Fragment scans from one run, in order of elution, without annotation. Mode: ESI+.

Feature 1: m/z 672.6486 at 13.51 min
top, above 50% of base peak: 670.626, 672.642 | high, 15-50%: 669.610 | mid, 4-15%: 105.070, 451.414, 452.431, 605.553, 668.610, 670.430 | low, below 4%: 226.174, 292.262, 400.305, 400.418, 404.371, 424.397, 450.410, 515.457, 526.529, 586.501, 602.494, 602.548, 603.564, 606.587, 656.620, 668.950, 669.437, 670.164, 671.105

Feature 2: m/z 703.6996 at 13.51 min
top, above 50% of base peak: 700.670, 701.675, 703.692 | mid, 4-15%: 150.126, 352.303, 437.360, 528.793, 587.351, 603.544, 630.595, 632.614, 641.400, 668.701, 699.658, 700.569, 700.772, 701.385, 701.485, 701.539 | low, below 4%: 105.070, 305.269, 417.189, 454.449, 512.522, 612.578, 643.412, 662.437, 699.354

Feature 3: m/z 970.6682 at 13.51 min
top, above 50% of base peak: 146.118, 418.184 | high, 15-50%: 116.112, 122.096, 372.190, 378.183, 382.156, 390.195, 400.187, 401.186, 419.189, 447.256, 475.244, 798.506, 858.529, 910.635, 911.644, 912.648, 966.707, 967.650 | mid, 4-15%: 298.177, 354.166, 355.164

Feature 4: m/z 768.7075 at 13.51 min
top, above 50% of base peak: 764.695, 765.704, 766.689 | high, 15-50%: 146.119, 235.092, 368.206, 424.272, 638.458, 648.632, 726.560, 765.495, 765.591 | mid, 4-15%: 184.238, 210.076, 279.095, 288.284, 294.136, 295.143, 322.196, 350.195, 375.349, 479.444, 517.450, 554.408, 729.634, 762.421, 766.486, 766.562

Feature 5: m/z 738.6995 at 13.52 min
top, above 50% of base peak: 738.693 | high, 15-50%: 736.677 | mid, 4-15%: 735.665 | low, below 4%: 105.070, 734.660

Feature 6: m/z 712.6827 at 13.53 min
top, above 50% of base peak: 712.675 | high, 15-50%: 710.659 | mid, 4-15%: 709.642 | low, below 4%: 105.070, 160.079, 606.599, 608.610, 686.384, 708.639, 709.472, 710.502, 711.068

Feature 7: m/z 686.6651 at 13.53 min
top, above 50% of base peak: 684.641, 686.657 | high, 15-50%: 683.631 | mid, 4-15%: 105.069, 142.936, 359.680, 391.332, 465.251, 577.372, 646.547, 682.623, 684.544 | low, below 4%: 131.071, 165.097, 183.112, 529.487, 564.880, 580.572, 581.561, 618.585, 632.597, 683.327, 683.424, 683.532

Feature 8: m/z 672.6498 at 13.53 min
top, above 50% of base peak: 670.628 | high, 15-50%: 669.612 | mid, 4-15%: 105.071, 137.128, 245.204, 418.343, 424.383, 452.421, 550.484, 567.565, 602.532, 604.576, 606.543, 606.590, 607.601, 668.607, 669.521 | low, below 4%: 451.397, 487.408, 526.535, 603.548

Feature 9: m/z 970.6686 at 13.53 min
top, above 50% of base peak: 970.660 | high, 15-50%: 418.186 | mid, 4-15%: 146.118, 147.122, 233.134, 244.165, 308.163, 349.181, 383.176, 419.189, 420.207, 433.220, 447.254, 738.482, 850.621, 910.637, 911.628, 912.638, 967.652, 968.723 | low, below 4%: 419.261

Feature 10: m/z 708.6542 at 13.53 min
top, above 50% of base peak: 708.645 | high, 15-50%: 706.684 | mid, 4-15%: 105.070, 159.084, 188.075, 197.125, 347.259, 427.299, 438.418, 481.440, 642.587, 642.947, 704.629, 704.683, 705.501, 705.608, 705.662, 706.525, 707.020 | low, below 4%: 103.053, 404.320, 426.315, 609.603, 631.438, 635.550, 636.630, 660.609, 663.569

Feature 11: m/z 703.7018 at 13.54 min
top, above 50% of base peak: 700.671, 701.679, 703.694 | high, 15-50%: 699.660 | mid, 4-15%: 454.437, 631.594, 632.613, 633.614, 699.420, 700.554, 701.479 | low, below 4%: 263.135, 335.199, 378.311, 452.420, 453.437, 535.513, 557.575, 629.589, 636.606, 641.399, 662.440, 682.669, 689.582, 700.319, 701.317, 701.526, 702.007

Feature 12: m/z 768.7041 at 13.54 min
top, above 50% of base peak: 768.701 | high, 15-50%: 764.700, 765.697, 766.688 | mid, 4-15%: 118.067, 145.092, 146.120, 192.075, 235.096, 273.177, 279.087, 283.305, 294.125, 294.176, 297.100, 350.193, 391.284, 409.227, 424.271, 480.332, 554.407, 554.508, 620.612, 635.603, 665.637, 765.504, 766.482, 766.599

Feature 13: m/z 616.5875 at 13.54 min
top, above 50% of base peak: 616.581 | high, 15-50%: 613.642, 614.568, 614.641 | mid, 4-15%: 186.092, 236.151, 244.102, 257.219, 270.181, 324.264, 442.436, 544.501, 548.484, 549.480, 584.053, 613.341, 613.452, 613.525, 614.355 | low, below 4%: 183.111, 341.315, 547.453, 613.246

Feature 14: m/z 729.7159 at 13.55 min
top, above 50% of base peak: 726.688, 727.692, 729.708 | high, 15-50%: 725.679 | mid, 4-15%: 658.633, 727.590 | low, below 4%: 45.917, 105.070, 151.083, 160.071, 161.085, 236.234, 359.137, 378.160, 454.367, 472.234, 532.479, 549.394, 550.567, 606.589, 610.631, 647.456, 656.616, 686.451, 726.095, 726.602, 727.365, 727.526

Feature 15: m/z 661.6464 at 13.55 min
top, above 50% of base peak: 658.628, 659.627, 661.642 | mid, 4-15%: 105.071, 124.114, 142.941, 235.184, 243.211, 260.232, 296.172, 440.404, 506.707, 589.538, 592.567, 594.597, 612.598, 614.273, 642.618, 648.172, 657.624, 657.679, 658.516, 659.467 | low, below 4%: 318.278, 420.385, 426.415, 658.310, 658.763

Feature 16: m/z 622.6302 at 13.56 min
top, above 50% of base peak: 619.590, 622.621 | high, 15-50%: 620.606 | mid, 4-15%: 311.302, 351.292, 458.447, 502.998, 550.517, 552.546, 554.566, 574.477, 618.578, 619.408, 620.396, 620.538

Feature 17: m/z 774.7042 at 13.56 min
top, above 50% of base peak: 144.081, 634.626, 774.694 | high, 15-50%: 391.285, 632.613, 635.629, 636.628, 770.699, 771.702, 772.577, 772.702 | mid, 4-15%: 105.070, 125.933, 145.085, 146.117, 184.155, 265.073, 312.287, 369.340, 464.484, 567.414, 575.504, 630.603, 631.599, 633.621, 672.652, 695.686, 771.574

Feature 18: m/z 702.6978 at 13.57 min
top, above 50% of base peak: 702.691 | high, 15-50%: 699.663, 700.675 | mid, 4-15%: 698.659 | low, below 4%: 105.071, 110.086, 120.084, 142.938, 160.072, 165.091, 253.127, 332.199, 394.364, 443.446, 480.453, 488.884, 519.359, 526.542, 596.584, 630.608, 632.625, 633.619, 634.640, 635.596, 668.918, 699.356, 700.593, 701.063

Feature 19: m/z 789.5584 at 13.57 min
top, above 50% of base peak: 789.551 | high, 15-50%: 279.087, 786.693 | mid, 4-15%: 105.070, 235.097, 297.100, 505.277, 617.411, 674.593, 677.427, 678.432, 729.536, 786.594, 787.588, 787.698 | low, below 4%: 146.119, 161.093, 207.101, 233.081, 251.090, 353.157, 453.168, 618.402, 634.620, 674.462, 679.426, 730.534, 785.743

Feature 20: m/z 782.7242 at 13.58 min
top, above 50% of base peak: 780.704, 782.717 | high, 15-50%: 779.699 | mid, 4-15%: 144.081, 635.637, 662.659, 674.461, 778.701, 779.512, 780.493 | low, below 4%: 145.088, 213.153, 235.097, 269.114, 353.156, 535.368, 560.312, 595.426, 634.622, 636.634, 637.645, 656.576, 672.450, 672.571, 745.054, 748.745, 777.954, 780.628

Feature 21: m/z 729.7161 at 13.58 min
top, above 50% of base peak: 726.688, 727.694, 729.710 | high, 15-50%: 725.677 | mid, 4-15%: 608.622, 610.618, 658.630, 726.563, 727.469 | low, below 4%: 105.073, 222.151, 241.069, 289.221, 508.451, 549.451, 569.567, 645.453, 656.608, 657.611, 658.773, 660.628, 685.439, 687.383, 690.627, 725.499, 726.142, 726.461, 727.370

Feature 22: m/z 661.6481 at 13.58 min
top, above 50% of base peak: 658.626, 659.629, 661.640 | mid, 4-15%: 231.215, 394.345, 423.358, 454.440, 546.418, 554.562, 555.569, 560.510, 577.390, 591.568, 592.569, 594.594, 595.599, 641.416, 642.616, 643.648, 657.619, 659.078, 659.488 | low, below 4%: 105.071, 590.555, 592.489, 646.545, 658.204, 659.398

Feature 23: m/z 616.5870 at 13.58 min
top, above 50% of base peak: 616.584 | high, 15-50%: 613.642, 614.563, 614.642 | mid, 4-15%: 105.070, 200.206, 295.221, 548.474, 558.500, 613.342, 613.481

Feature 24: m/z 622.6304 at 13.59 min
top, above 50% of base peak: 620.597, 622.625 | high, 15-50%: 311.298, 619.594 | mid, 4-15%: 165.103, 340.356, 356.320, 402.363, 423.368, 459.449, 546.539, 549.482, 551.536, 552.544, 557.627, 578.538, 604.567, 606.620, 620.447, 620.519

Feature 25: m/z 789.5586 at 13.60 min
top, above 50% of base peak: 789.549 | high, 15-50%: 279.088, 729.528 | mid, 4-15%: 207.103, 235.099, 251.092, 280.090, 297.097, 505.279, 617.401, 618.407, 677.425, 730.530, 731.530, 786.582, 786.692, 787.594, 787.696 | low, below 4%: 105.070, 122.097, 217.089, 261.077, 305.177, 353.162, 660.601, 674.459, 678.428, 679.432

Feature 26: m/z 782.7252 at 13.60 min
top, above 50% of base peak: 780.701, 782.717 | high, 15-50%: 778.702, 779.694 | mid, 4-15%: 146.116, 207.099, 279.087, 595.423, 660.635, 662.663, 674.457, 780.557 | low, below 4%: 105.073, 108.090, 121.071, 162.096, 236.103, 280.086, 287.256, 297.100, 531.539, 540.375, 562.328, 596.419, 661.640, 767.558, 779.508, 779.612

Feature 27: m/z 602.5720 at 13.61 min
top, above 50% of base peak: 602.566 | high, 15-50%: 599.628, 600.551 | mid, 4-15%: 530.476, 531.476, 532.490, 534.500, 560.560, 599.408, 599.535, 599.570, 600.628 | low, below 4%: 105.074, 114.127, 240.958, 523.307, 533.499, 558.534, 563.317, 584.618, 586.522, 587.532, 599.309, 599.489, 600.479

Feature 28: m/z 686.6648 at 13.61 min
top, above 50% of base peak: 684.646, 686.659 | high, 15-50%: 683.631 | mid, 4-15%: 105.076, 427.267, 449.259, 519.048, 554.541, 577.383, 579.391, 612.082, 618.605, 625.593, 645.478, 647.471, 682.623 | low, below 4%: 135.119, 146.117, 314.279, 396.349, 467.260, 578.378, 633.605, 634.620, 637.620, 646.444, 682.736

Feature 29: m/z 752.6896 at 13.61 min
top, above 50% of base peak: 750.689, 752.679 | high, 15-50%: 636.639, 748.717, 749.675, 749.741 | mid, 4-15%: 146.118, 245.146, 330.183, 441.178, 608.616, 624.603, 634.632, 635.615, 638.596, 748.586, 748.672, 749.490, 750.562, 750.995 | low, below 4%: 172.111, 370.342, 529.604, 613.618, 636.453, 637.651, 720.415, 750.506

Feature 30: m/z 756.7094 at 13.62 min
top, above 50% of base peak: 754.686 | high, 15-50%: 636.639, 752.674, 753.671 | mid, 4-15%: 105.068, 121.064, 160.072, 623.585, 624.613, 634.625, 635.626, 637.638, 638.648, 646.445, 752.572, 753.552, 754.553 | low, below 4%: 136.111, 328.302, 346.303, 431.244, 511.500, 515.375, 550.480, 641.605, 645.443, 722.716, 753.312

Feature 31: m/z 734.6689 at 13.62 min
top, above 50% of base peak: 105.068, 732.651, 732.690 | high, 15-50%: 409.264, 521.388, 632.599, 634.620, 692.652, 730.684, 731.489, 731.565, 731.627, 731.685, 732.526 | mid, 4-15%: 163.107, 414.311, 457.373, 459.384, 493.393, 523.434, 558.315, 696.426, 719.689

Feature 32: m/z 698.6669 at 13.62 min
top, above 50% of base peak: 696.635 | high, 15-50%: 695.622 | mid, 4-15%: 105.070, 245.195, 289.134, 398.384, 557.341, 576.548, 630.591, 632.609, 642.432, 694.614, 694.675, 695.482, 696.508 | low, below 4%: 144.079, 320.329, 370.339, 677.435, 696.955

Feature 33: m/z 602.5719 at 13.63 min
top, above 50% of base peak: 600.548 | high, 15-50%: 532.487, 534.494, 599.405, 599.542, 599.621, 600.626 | mid, 4-15%: 199.145, 219.208, 318.103, 351.296, 486.473, 524.951, 530.478, 536.501, 558.563, 600.786

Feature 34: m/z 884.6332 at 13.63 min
top, above 50% of base peak: 118.121, 122.096, 302.179, 356.146, 374.157, 881.570, 881.788, 882.568, 882.646, 882.778 | high, 15-50%: 123.107, 146.125, 217.103, 237.070, 273.121, 284.161, 300.162, 305.097, 328.153, 338.123, 445.259, 600.352, 659.345, 772.480, 773.485, 824.593, 881.691, 881.878

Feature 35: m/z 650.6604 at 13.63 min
top, above 50% of base peak: 647.621, 648.636 | high, 15-50%: 426.410, 427.410, 647.454, 648.457, 648.493 | mid, 4-15%: 105.067, 115.095, 142.939, 262.245, 263.251, 349.143, 370.337, 400.389, 425.397, 428.426, 430.437, 549.454, 580.572, 614.608, 622.528, 630.471, 630.605, 631.449, 631.622, 646.608, 648.547

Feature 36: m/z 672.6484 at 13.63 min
top, above 50% of base peak: 670.623 | mid, 4-15%: 105.070, 122.095, 141.055, 179.131, 184.113, 241.075, 361.324, 392.334, 401.383, 416.395, 424.388, 450.406, 557.215, 600.508, 606.589, 668.585, 668.631, 668.702, 669.622 | low, below 4%: 142.938, 315.143, 566.566, 625.608, 656.634, 669.406, 669.475, 670.409

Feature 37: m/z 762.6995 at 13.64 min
top, above 50% of base peak: 760.674 | high, 15-50%: 105.069 | mid, 4-15%: 244.133, 279.084, 297.097, 620.605, 758.700, 759.575, 759.665, 759.715 | low, below 4%: 144.080, 161.094, 233.080, 235.094, 261.072, 290.140, 314.277, 353.148, 483.290, 538.456, 550.531, 595.420, 758.580, 758.826, 760.303, 760.510, 760.567, 761.139

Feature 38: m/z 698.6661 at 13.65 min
top, above 50% of base peak: 696.636 | high, 15-50%: 632.617, 695.620, 695.671 | mid, 4-15%: 209.083, 245.203, 352.298, 406.344, 457.460, 595.596, 630.607, 694.678, 696.413, 696.471, 696.521, 696.838 | low, below 4%: 231.165, 265.148, 659.402, 660.429

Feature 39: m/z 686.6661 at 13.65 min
top, above 50% of base peak: 684.638 | high, 15-50%: 683.626 | mid, 4-15%: 135.106, 136.108, 189.087, 222.120, 227.155, 266.281, 291.196, 447.234, 465.244, 486.421, 577.367, 578.370, 579.377, 603.485, 619.614, 620.612, 634.622, 644.558, 647.462, 648.455, 649.491, 669.526, 670.565, 683.528, 683.563, 684.410

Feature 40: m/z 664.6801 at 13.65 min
top, above 50% of base peak: 661.636, 662.651 | high, 15-50%: 662.558 | mid, 4-15%: 115.052, 133.038, 151.045, 442.443, 454.453, 468.810, 577.484, 594.596, 623.928, 660.640, 661.455, 661.562, 662.446, 662.485 | low, below 4%: 105.066, 151.146, 241.071, 260.256, 410.359, 422.383, 428.414, 576.507, 593.576, 607.600, 661.744

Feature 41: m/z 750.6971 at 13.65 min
top, above 50% of base peak: 747.710, 748.676, 748.723 | high, 15-50%: 746.711 | mid, 4-15%: 105.068, 141.124, 144.079, 146.113, 319.094, 341.294, 401.395, 404.333, 469.314, 547.496, 552.539, 569.492, 596.584, 608.621, 609.617, 635.620, 639.579, 640.602, 684.641, 719.630, 734.616, 746.585, 747.498, 747.569

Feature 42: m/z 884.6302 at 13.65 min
top, above 50% of base peak: 884.617 | high, 15-50%: 374.155 | mid, 4-15%: 122.097, 328.151, 329.156, 362.231, 375.157, 392.163, 501.315, 591.253, 658.339, 712.449, 713.814, 772.495, 824.591, 825.602, 826.602, 880.780, 881.576, 881.766, 881.853, 882.581, 882.686 | low, below 4%: 118.123, 146.115, 826.661, 880.728, 882.760

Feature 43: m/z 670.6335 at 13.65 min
top, above 50% of base peak: 670.625 | high, 15-50%: 667.593, 668.612 | mid, 4-15%: 195.069, 213.164, 215.215, 221.039, 224.070, 241.071, 295.118, 315.139, 430.390, 481.464, 605.569, 620.661, 666.590, 666.667, 667.632, 667.680, 668.481

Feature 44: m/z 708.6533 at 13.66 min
top, above 50% of base peak: 704.703, 705.706, 706.703 | high, 15-50%: 708.645 | mid, 4-15%: 105.069, 634.623, 635.632, 636.627, 705.456, 705.513, 705.624, 706.512 | low, below 4%: 183.105, 279.186, 400.300, 432.326, 521.235, 566.573, 604.455, 633.438, 638.617, 687.741, 688.578, 703.640, 704.488, 704.589, 704.910, 707.029

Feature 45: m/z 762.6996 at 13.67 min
top, above 50% of base peak: 762.691 | high, 15-50%: 760.676 | mid, 4-15%: 758.701 | low, below 4%: 105.069, 106.072, 121.063, 144.078, 146.114, 160.076, 205.083, 235.097, 261.075, 279.087, 290.138, 297.096, 622.622, 659.626, 758.559, 759.586, 759.704, 760.154, 760.374, 760.489

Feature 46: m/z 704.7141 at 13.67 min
top, above 50% of base peak: 702.691, 704.706 | mid, 4-15%: 701.677 | low, below 4%: 632.615, 633.612, 634.632, 635.629, 700.675, 702.603

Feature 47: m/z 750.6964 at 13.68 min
top, above 50% of base peak: 750.689 | high, 15-50%: 746.720, 747.724, 748.673, 748.725 | mid, 4-15%: 105.073, 119.088, 146.116, 160.082, 165.126, 206.101, 341.293, 343.304, 404.331, 424.385, 469.317, 498.485, 608.609, 609.620, 632.609, 634.631, 636.635, 746.572, 746.664, 747.567, 747.623, 748.446, 748.510

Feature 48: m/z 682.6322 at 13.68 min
top, above 50% of base peak: 678.688, 679.691, 680.688, 682.627 | high, 15-50%: 680.604 | mid, 4-15%: 105.071, 122.096, 123.097, 134.103, 135.118, 139.838, 251.242, 266.299, 311.303, 354.301, 404.349, 427.411, 455.446, 456.462, 459.379, 608.604, 616.578, 633.550, 679.315, 679.473, 679.596, 680.405, 680.476

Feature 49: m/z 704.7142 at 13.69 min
top, above 50% of base peak: 702.691, 704.707 | mid, 4-15%: 634.627, 701.676 | low, below 4%: 632.613, 633.613, 635.629, 700.673

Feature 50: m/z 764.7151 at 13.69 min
top, above 50% of base peak: 762.690, 764.706 | high, 15-50%: 761.679 | mid, 4-15%: 105.070, 760.674

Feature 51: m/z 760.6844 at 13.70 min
top, above 50% of base peak: 760.676 | high, 15-50%: 756.700, 757.706, 758.705 | mid, 4-15%: 105.070, 637.649, 757.573 | low, below 4%: 122.062, 146.110, 246.151, 328.315, 336.151, 393.321, 535.307, 620.599, 622.627, 636.649, 648.579, 722.711, 743.968, 748.772, 752.500, 755.215, 756.824, 757.404, 757.527

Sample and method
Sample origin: Cyanobacteria
Mass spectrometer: maXis
Study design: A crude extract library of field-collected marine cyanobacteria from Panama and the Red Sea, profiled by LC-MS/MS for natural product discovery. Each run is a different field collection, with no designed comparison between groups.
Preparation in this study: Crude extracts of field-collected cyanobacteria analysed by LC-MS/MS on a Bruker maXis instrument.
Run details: method: maXis LC-MS/MS; material: field-collected marine cyanobacteria crude extract
Study: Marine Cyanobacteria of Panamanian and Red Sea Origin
